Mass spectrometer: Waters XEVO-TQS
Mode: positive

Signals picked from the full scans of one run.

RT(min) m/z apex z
2.23 111.267 1.8e7 -
2.23 110.755 1.7e7 -
2.23 110.819 1.5e7 -
2.23 110.691 1.4e7 -
2.23 111.331 1.3e7 -
2.23 110.627 1.1e7 -
2.23 111.396 1.1e7 -
2.23 110.563 7.6e6 -
2.23 111.780 7.6e6 -
2.23 112.100 7.1e6 -
2.23 111.716 7.0e6 -
2.23 113.061 6.9e6 -
2.23 113.317 5.6e6 -
2.23 114.341 5.1e6 -
2.23 109.026 3.5e6 -
2.23 129.263 3.0e6 -
2.26 122.154 3.7e6 -
2.26 149.563 3.4e6 -
2.26 178.572 2.7e6 -
2.29 216.929 1.1e7 -
2.29 217.249 9.3e6 -
2.29 217.377 8.8e6 -
2.29 217.121 8.6e6 -
2.29 216.993 8.6e6 -
2.29 217.313 8.2e6 -
2.29 216.865 8.1e6 -
2.29 217.057 7.8e6 -
2.29 216.801 7.3e6 -
2.29 216.737 6.5e6 -
2.29 216.673 6.1e6 -
2.29 217.441 5.7e6 -
2.29 153.085 5.0e6 -
2.29 173.129 4.4e6 -
2.29 155.006 3.9e6 -
2.29 239.021 3.6e6 -
2.29 233.962 3.6e6 -
2.29 235.435 3.3e6 -
2.29 233.898 3.2e6 -
2.29 146.233 3.2e6 -
2.29 121.898 3.2e6 -
